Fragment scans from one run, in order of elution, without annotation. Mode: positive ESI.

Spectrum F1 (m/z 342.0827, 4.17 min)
m/z	INTENSITY
105.030	98.54
106.032	5.58
149.057	100.00
150.060	9.63
212.984	4.71
239.000	10.55
265.015	15.54
267.015	4.22
281.032	4.41
283.026	83.20
284.030	8.65
285.029	7.48
340.111	4.14
342.082	17.92

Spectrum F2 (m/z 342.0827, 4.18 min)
m/z	INTENSITY
105.029	93.85
106.034	8.12
149.058	100.00
150.061	9.53
212.984	4.37
239.000	10.67
265.016	9.25
267.015	4.45
281.032	6.99
283.026	81.30
284.027	10.45
285.030	6.88
342.082	27.00

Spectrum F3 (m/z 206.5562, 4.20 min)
m/z	INTENSITY
105.031	100.00
113.965	4.18
142.050	4.63
164.964	4.93
177.085	4.48
179.007	4.93
182.972	8.06
189.131	4.78
197.008	11.19
200.977	6.42
203.053	4.03
204.051	8.36
204.976	5.67

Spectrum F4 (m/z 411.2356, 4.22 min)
m/z	INTENSITY
121.952	8.53
149.059	12.92
152.971	6.78
155.140	6.35
163.152	6.35
201.011	5.91
207.132	6.13
230.038	5.91
243.157	5.91
245.045	7.22
257.112	6.57
275.062	5.91
281.102	6.35
354.149	8.31
369.173	10.06
371.192	6.78
373.272	6.57
376.688	10.28
391.289	6.35
409.219	9.84
409.290	7.66
411.236	100.00

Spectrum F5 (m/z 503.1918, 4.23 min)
m/z	INTENSITY
149.057	100.00
150.058	7.80
193.085	22.89
293.099	4.68
294.117	5.05
337.126	12.26
373.226	4.68
387.177	4.09
389.203	4.53
501.289	13.60
501.321	11.44

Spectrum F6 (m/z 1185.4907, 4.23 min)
m/z	INTENSITY
346.179	2.01
347.237	2.01
389.204	2.07
552.326	3.05
593.806	1.83
620.244	1.71
634.372	1.77
634.714	1.83
687.514	1.77
688.451	2.01
741.263	1.83
843.533	2.20
869.385	1.89
945.400	4.03
946.404	2.38
1065.452	6.22
1066.481	1.89
1125.463	6.10
1126.492	5.00
1146.013	2.26
1183.515	2.20
1185.494	100.00

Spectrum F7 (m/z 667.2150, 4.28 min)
m/z	INTENSITY
223.095	8.15
333.199	7.07
335.220	14.23
337.105	100.00
337.235	27.37
338.110	20.90
338.220	6.67
339.252	10.60
350.209	4.81
351.219	8.25
353.097	26.00
353.243	5.79
354.106	4.61
359.225	4.02
367.175	6.57
367.238	4.22
369.194	4.32
373.226	7.36
394.196	4.02
640.158	4.02
665.354	10.21
665.423	12.56

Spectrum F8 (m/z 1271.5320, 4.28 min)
m/z	INTENSITY
357.220	1.95
493.361	1.95
511.286	1.82
514.118	1.88
521.355	2.56
528.343	1.95
541.726	2.22
555.345	2.08
617.303	2.15
649.365	1.68
814.974	1.75
941.105	2.96
987.322	1.68
996.743	1.88
996.887	1.88
1128.549	1.68
1151.508	2.29
1152.497	1.95
1211.502	3.09
1263.815	1.88
1269.940	1.68
1271.530	100.00

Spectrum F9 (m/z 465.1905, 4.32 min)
m/z	INTENSITY
81.066	4.74
83.079	4.08
87.041	3.95
97.102	6.98
145.100	5.93
155.111	5.14
189.111	3.95
219.059	4.61
263.078	5.80
265.139	3.95
273.099	4.48
276.236	4.74
371.212	5.53
401.309	4.48
427.328	5.93
429.302	5.27
445.322	4.61
462.251	4.08
462.284	5.14
463.247	5.40
463.280	14.62
465.189	100.00

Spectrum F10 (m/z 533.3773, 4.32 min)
m/z	INTENSITY
125.054	2.83
147.118	3.84
199.004	3.64
205.156	2.93
227.120	3.64
234.126	3.34
261.114	4.95
277.064	3.34
337.096	2.93
352.200	3.03
372.718	2.93
392.276	2.93
488.296	3.03
493.521	3.34
510.852	4.04
512.799	4.04
513.348	3.54
530.326	5.46
530.363	4.55
531.301	9.20
531.364	53.47
533.380	100.00

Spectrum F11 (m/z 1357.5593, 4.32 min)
m/z	INTENSITY
213.114	2.08
550.227	1.77
620.343	1.85
693.267	1.85
755.883	1.93
775.636	1.77
782.397	2.01
881.466	1.77
947.291	2.31
956.405	2.08
971.078	2.16
1060.757	1.77
1067.527	1.85
1086.269	1.77
1176.396	1.85
1204.997	1.77
1227.711	2.62
1297.519	4.01
1298.555	2.39
1317.117	2.31
1347.165	3.01
1357.564	100.00

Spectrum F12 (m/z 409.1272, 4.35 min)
m/z	INTENSITY
169.120	5.07
191.111	5.77
219.116	5.25
233.026	5.07
248.131	5.77
253.194	6.99
261.045	7.87
277.099	5.25
284.225	7.69
331.309	5.59
337.181	5.07
345.158	5.25
351.179	8.22
363.243	10.66
369.178	6.12
387.190	20.63
393.179	5.42
400.194	5.25
405.151	5.94
406.203	5.77
407.241	17.31
409.124	100.00

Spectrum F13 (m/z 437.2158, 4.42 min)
m/z	INTENSITY
141.127	7.45
174.970	7.76
185.130	9.31
209.119	8.39
212.985	7.45
227.063	8.39
251.199	18.02
263.083	13.98
303.187	7.45
309.236	7.76
331.149	9.94
352.177	10.87
355.159	13.35
367.211	15.22
392.184	10.56
403.323	8.07
421.332	17.70
423.157	9.31
435.170	12.11
435.238	26.10
435.284	21.12
437.215	100.00

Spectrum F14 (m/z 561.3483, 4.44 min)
m/z	INTENSITY
80.048	7.77
209.117	7.17
255.231	9.56
277.188	6.57
293.209	7.17
307.260	6.18
345.209	11.16
347.223	7.17
359.224	9.36
363.217	7.77
371.281	6.97
377.170	7.37
388.219	10.16
445.247	6.57
447.267	6.77
504.299	7.17
523.364	6.57
543.340	6.57
543.670	6.57
558.356	9.16
559.322	36.45
561.344	100.00

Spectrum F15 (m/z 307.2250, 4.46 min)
m/z	INTENSITY
87.040	6.67
105.069	5.52
144.080	7.35
153.088	6.44
157.099	5.98
165.015	6.44
179.104	11.04
180.109	6.21
185.092	5.29
193.122	6.67
200.855	5.29
203.019	5.52
245.188	7.35
259.169	10.35
263.157	5.52
263.208	21.15
267.198	5.75
270.110	6.21
281.223	5.75
291.208	23.22
305.159	9.66
307.224	100.00

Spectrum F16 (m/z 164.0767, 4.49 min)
m/z	INTENSITY
105.030	100.00
106.032	11.71
164.075	22.24

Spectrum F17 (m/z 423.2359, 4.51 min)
m/z	INTENSITY
124.037	3.78
219.173	4.90
227.199	9.63
239.151	3.11
254.814	4.06
266.163	3.21
277.210	3.11
293.114	3.30
321.171	2.83
322.311	15.84
323.309	3.59
334.148	3.30
343.654	2.93
365.133	3.02
389.308	3.02
405.280	3.11
405.321	3.78
407.276	3.30
421.164	10.94
421.234	2.93
421.288	2.83
423.237	100.00

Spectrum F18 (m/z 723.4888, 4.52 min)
m/z	INTENSITY
133.081	2.77
190.129	1.50
210.118	1.65
291.229	1.61
293.196	1.35
349.191	1.61
365.140	2.42
409.219	2.50
409.255	1.50
424.265	2.35
425.261	1.50
569.329	1.42
661.444	1.77
675.361	1.77
685.196	1.50
707.436	1.69
720.472	1.42
721.407	3.08
721.448	3.34
721.505	2.81
721.632	1.38
723.486	100.00

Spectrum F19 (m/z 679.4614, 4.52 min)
m/z	INTENSITY
89.055	4.12
133.083	3.54
168.110	1.86
188.105	3.72
201.112	1.82
221.140	1.79
265.146	1.90
335.172	2.19
335.223	5.15
337.104	9.67
338.102	1.86
365.136	20.07
366.141	4.05
367.155	1.93
378.216	1.82
381.259	5.62
617.424	1.86
676.398	4.05
677.364	1.93
677.414	5.07
677.461	4.67
679.457	100.00

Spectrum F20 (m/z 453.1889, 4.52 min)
m/z	INTENSITY
149.125	4.12
163.132	8.86
189.119	4.62
255.127	3.62
273.144	4.62
289.128	3.74
312.715	4.12
317.167	3.87
335.210	3.87
348.185	7.12
352.166	6.87
357.157	3.74
376.173	4.87
387.173	4.24
397.288	4.50
418.299	5.37
435.306	6.74
435.335	5.24
437.348	10.99
451.269	6.87
451.301	6.37
453.189	100.00

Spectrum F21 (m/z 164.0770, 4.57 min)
m/z	INTENSITY
105.030	100.00
106.033	9.38
164.077	29.48

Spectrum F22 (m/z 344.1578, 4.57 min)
m/z	INTENSITY
105.030	14.22
163.074	100.00
164.077	10.33

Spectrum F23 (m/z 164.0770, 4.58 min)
m/z	INTENSITY
105.030	100.00
106.033	10.07
164.077	35.81

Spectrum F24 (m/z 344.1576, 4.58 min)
m/z	INTENSITY
105.030	12.81
163.074	100.00
164.077	10.56

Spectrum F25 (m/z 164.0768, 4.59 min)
m/z	INTENSITY
105.029	100.00
106.033	12.19
164.077	38.20

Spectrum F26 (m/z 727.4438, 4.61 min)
m/z	INTENSITY
87.038	1.24
89.056	3.87
133.084	7.60
155.098	1.72
165.090	1.43
166.088	1.45
175.096	1.59
177.109	7.01
199.125	1.45
221.138	3.80
243.151	1.76
247.203	3.25
265.166	1.92
291.230	2.87
309.190	1.63
335.255	1.34
716.443	1.24
724.427	2.80
724.475	1.48
724.957	10.89
725.460	6.29
727.434	100.00

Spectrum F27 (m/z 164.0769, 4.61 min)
m/z	INTENSITY
105.030	100.00
106.034	11.19
164.077	38.35

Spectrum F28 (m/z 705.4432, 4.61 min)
m/z	INTENSITY
365.137	100.00
366.140	18.16

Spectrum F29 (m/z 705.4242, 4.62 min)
m/z	INTENSITY
89.055	2.86
133.083	4.86
177.110	3.07
291.231	2.91
365.136	67.48
366.139	11.90
702.942	10.14
703.445	8.15
705.421	100.00

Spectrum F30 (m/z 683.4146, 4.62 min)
m/z	INTENSITY
89.055	4.16
121.062	1.05
133.083	5.48
146.091	1.29
155.097	1.56
166.088	1.13
177.110	4.68
188.100	0.93
199.125	1.11
221.139	1.42
243.153	1.97
247.205	1.63
265.165	1.48
291.232	1.67
365.136	1.45
366.139	0.95
673.427	0.88
680.397	1.99
680.468	1.43
680.930	7.29
681.432	6.56
683.407	100.00

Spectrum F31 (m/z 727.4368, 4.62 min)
m/z	INTENSITY
87.040	1.12
89.055	3.92
124.077	1.04
127.147	1.77
133.082	6.60
155.099	1.10
175.099	1.04
177.111	2.74
199.122	1.41
221.139	3.39
247.207	1.80
265.165	2.20
291.230	1.87
451.226	1.18
694.430	1.16
716.449	1.15
717.449	1.05
724.434	1.45
724.955	8.88
725.344	2.10
725.454	6.30
727.434	100.00

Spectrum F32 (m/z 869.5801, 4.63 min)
m/z	INTENSITY
133.084	0.72
865.628	1.38
866.505	0.80
866.568	0.65
866.633	0.54
867.517	0.97
867.559	1.27
869.579	100.00

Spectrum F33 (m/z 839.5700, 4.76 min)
m/z	INTENSITY
835.616	1.19
836.618	0.62
837.551	1.35
839.569	100.00

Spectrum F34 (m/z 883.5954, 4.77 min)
m/z	INTENSITY
879.649	1.09
880.647	0.59
881.580	0.89
883.596	100.00

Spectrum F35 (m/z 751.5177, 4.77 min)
m/z	INTENSITY
749.505	2.87
751.518	100.00

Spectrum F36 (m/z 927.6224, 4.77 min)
m/z	INTENSITY
631.427	0.78
923.671	1.75
924.669	0.82
925.617	0.68
927.622	100.00

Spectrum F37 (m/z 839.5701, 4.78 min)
m/z	INTENSITY
835.620	1.09
836.616	0.71
837.560	0.63
839.570	100.00

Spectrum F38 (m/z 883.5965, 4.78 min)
m/z	INTENSITY
879.642	0.80
880.642	0.52
883.596	100.00

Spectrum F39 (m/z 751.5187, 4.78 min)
m/z	INTENSITY
749.501	1.54
751.518	100.00

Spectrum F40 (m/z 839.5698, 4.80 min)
m/z	INTENSITY
835.621	0.79
839.570	100.00

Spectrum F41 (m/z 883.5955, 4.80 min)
m/z	INTENSITY
879.644	1.34
883.596	100.00

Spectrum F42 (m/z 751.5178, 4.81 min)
m/z	INTENSITY
751.518	100.00

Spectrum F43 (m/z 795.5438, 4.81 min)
m/z	INTENSITY
791.593	0.76
795.544	100.00

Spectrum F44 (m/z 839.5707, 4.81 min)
m/z	INTENSITY
835.621	0.87
836.623	0.66
839.570	100.00

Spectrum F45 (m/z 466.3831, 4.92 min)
m/z	INTENSITY
85.097	22.84
89.055	79.71
99.113	14.25
113.129	18.21
125.131	4.84
127.146	12.97
133.083	100.00
134.087	7.69
177.111	52.70
178.115	4.65
183.209	7.06
195.121	9.32
221.138	9.45
227.236	5.04
239.148	9.36
271.265	10.75
283.175	85.98
284.180	17.12
315.289	7.70
421.353	4.58
466.383	33.26

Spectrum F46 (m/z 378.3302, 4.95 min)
m/z	INTENSITY
85.096	17.81
89.055	43.53
99.113	9.94
107.066	5.16
113.129	10.83
127.144	7.50
133.083	44.82
134.087	4.87
151.094	5.93
177.110	15.39
195.122	100.00
196.125	8.23
378.331	21.08

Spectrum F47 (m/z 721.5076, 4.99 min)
m/z	INTENSITY
721.507	100.00

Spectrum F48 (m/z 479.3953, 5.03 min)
m/z	INTENSITY
85.096	21.55
86.104	5.63
89.056	76.27
99.112	14.20
113.134	6.37
117.084	6.85
127.142	19.21
133.083	74.90
135.115	6.73
141.159	14.69
151.094	4.90
177.085	5.51
177.111	26.68
195.121	11.14
197.077	18.48
239.145	11.75
283.174	91.06
284.178	11.99
285.272	8.33
465.375	11.02
477.314	27.54
479.401	100.00

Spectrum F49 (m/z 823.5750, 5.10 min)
m/z	INTENSITY
251.133	1.05
337.267	0.79
358.345	0.74
361.236	1.08
364.250	0.90
369.296	1.93
373.222	0.74
385.217	0.87
405.295	1.28
409.274	0.81
479.300	0.90
481.371	1.39
485.280	0.72
509.326	0.87
819.539	3.48
819.610	1.97
819.729	0.85
820.545	2.78
820.627	2.00
821.475	1.03
821.543	5.25
823.574	100.00

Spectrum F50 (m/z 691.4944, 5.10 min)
m/z	INTENSITY
127.039	0.94
133.084	1.06
179.101	1.00
184.072	1.29
227.129	2.09
255.836	1.15
333.175	1.00
363.255	1.00
365.133	1.00
398.358	1.35
399.239	1.18
401.153	1.00
631.430	1.12
659.438	0.94
677.461	0.97
677.525	0.97
688.457	4.00
688.496	3.23
688.680	1.00
689.409	1.91
689.482	8.23
691.487	100.00

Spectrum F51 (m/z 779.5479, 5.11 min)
m/z	INTENSITY
175.127	0.61
287.162	0.79
290.286	0.51
333.229	0.51
337.106	1.16
340.051	0.61
347.265	0.85
355.280	0.56
355.918	0.51
367.199	0.62
369.318	0.61
378.316	0.61
451.272	1.28
774.907	0.54
775.522	2.29
775.586	1.57
776.525	2.13
776.577	1.49
777.482	1.26
777.530	3.26
777.882	1.21
779.548	100.00

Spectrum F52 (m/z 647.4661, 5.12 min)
m/z	INTENSITY
124.040	0.85
125.096	0.63
153.053	0.65
177.114	0.91
191.170	0.63
195.099	0.61
200.137	0.57
254.197	0.57
306.994	0.70
327.278	0.57
337.106	3.50
369.215	0.72
389.183	0.63
489.311	0.57
491.322	0.63
495.292	0.59
511.845	0.61
626.440	0.61
638.405	0.94
644.433	2.37
645.452	5.51
647.466	100.00

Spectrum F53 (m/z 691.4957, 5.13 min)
m/z	INTENSITY
184.072	0.61
451.264	2.12
671.416	0.51
687.477	0.69
688.457	2.36
688.514	1.38
689.379	0.51
689.472	2.62
691.495	100.00

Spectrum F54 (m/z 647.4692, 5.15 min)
m/z	INTENSITY
337.106	1.55
644.448	1.75
645.382	1.07
645.446	2.11
647.469	100.00

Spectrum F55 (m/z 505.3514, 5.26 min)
m/z	INTENSITY
89.056	2.08
191.178	0.70
215.132	0.73
225.100	0.92
226.111	0.81
252.135	0.75
267.152	0.70
303.224	0.89
321.234	0.94
333.290	1.08
345.136	0.67
395.308	0.70
407.278	0.70
437.341	0.81
459.307	0.70
466.344	1.00
485.348	1.46
502.328	2.29
502.381	10.11
503.339	3.85
503.383	4.93
505.351	100.00

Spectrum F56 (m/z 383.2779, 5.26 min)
m/z	INTENSITY
128.106	1.02
161.131	1.02
162.134	1.32
164.148	0.93
171.950	1.10
187.013	1.24
189.021	2.07
200.963	0.97
211.162	1.02
213.977	1.10
223.087	0.93
227.132	0.97
253.189	0.88
339.311	0.93
354.226	1.46
357.149	1.15
363.232	0.97
368.278	1.02
381.120	1.15
381.304	1.94
381.331	2.16
383.278	100.00

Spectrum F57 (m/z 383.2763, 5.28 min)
m/z	INTENSITY
103.070	2.02
121.964	1.07
123.032	1.20
161.030	1.64
192.178	1.07
215.174	1.77
241.069	1.52
247.053	1.07
260.204	1.71
295.251	1.33
317.174	1.64
319.166	2.40
325.297	2.28
339.250	1.45
341.161	1.39
353.188	1.64
363.201	1.14
381.188	1.33
381.261	4.11
381.307	2.65
381.367	2.09
383.278	100.00

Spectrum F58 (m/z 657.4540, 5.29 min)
m/z	INTENSITY
89.057	4.63
102.063	8.00
125.094	3.06
133.084	9.49
177.114	6.27
188.102	7.68
202.095	3.22
210.116	7.21
211.127	3.06
276.156	7.53
312.834	3.29
323.837	4.63
375.212	3.06
377.229	3.53
449.304	6.04
596.243	3.84
640.394	4.47
655.068	3.69
655.226	7.45
655.392	4.86
655.442	10.12
657.455	100.00

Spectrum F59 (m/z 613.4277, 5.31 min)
m/z	INTENSITY
89.053	2.42
102.063	2.01
140.047	1.89
144.072	1.95
223.155	1.77
278.114	2.01
281.248	2.60
337.127	2.83
358.306	1.95
409.285	1.89
423.322	2.24
445.760	2.01
525.300	2.48
559.475	2.60
595.488	1.89
609.911	8.15
610.346	3.72
610.398	8.15
610.486	2.18
611.380	4.13
611.416	9.03
613.427	100.00

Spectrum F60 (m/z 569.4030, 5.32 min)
m/z	INTENSITY
131.064	1.35
197.134	2.22
311.175	1.46
383.339	2.38
393.349	2.33
419.352	1.41
437.308	1.41
461.309	1.62
531.402	1.41
534.357	1.51
543.263	1.46
549.326	1.57
551.858	1.95
553.654	1.46
565.876	2.16
566.374	1.73
566.413	1.51
566.663	1.41
567.316	3.19
567.383	3.89
567.858	1.57
569.401	100.00

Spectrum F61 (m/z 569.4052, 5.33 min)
m/z	INTENSITY
115.073	1.37
117.087	1.96
157.083	1.69
169.085	1.32
191.062	1.51
191.100	1.60
273.188	1.23
331.109	1.60
393.347	4.61
395.358	1.60
451.276	1.51
509.424	1.37
513.400	1.28
549.317	1.73
557.898	1.28
565.883	1.37
566.302	1.51
566.379	1.60
566.616	1.37
567.393	4.84
567.844	1.37
569.404	100.00

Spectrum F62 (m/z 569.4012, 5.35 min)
m/z	INTENSITY
86.092	2.92
87.039	2.75
97.099	2.50
123.037	2.59
185.119	3.09
227.132	2.34
245.094	2.50
312.151	2.34
367.231	2.67
399.237	3.51
441.341	2.34
473.291	4.01
510.410	2.42
512.303	2.67
553.854	2.59
565.279	2.42
566.366	8.35
566.883	3.09
567.324	5.43
567.387	12.02
567.653	3.51
569.403	100.00

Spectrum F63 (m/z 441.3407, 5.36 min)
m/z	INTENSITY
89.054	11.95
141.091	11.95
149.138	12.31
158.107	10.87
175.073	12.31
177.125	14.13
199.139	11.23
211.142	10.87
221.183	11.59
231.148	14.13
243.139	18.84
265.241	12.31
293.207	18.84
294.223	11.95
329.163	12.31
353.284	13.40
381.300	16.30
401.178	11.95
423.272	12.68
423.325	100.00
424.332	24.62
439.319	26.45

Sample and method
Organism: Homo sapiens
MS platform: maXis
Clinical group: healthy
Material: skin
Data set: DrugMetabolism
Repository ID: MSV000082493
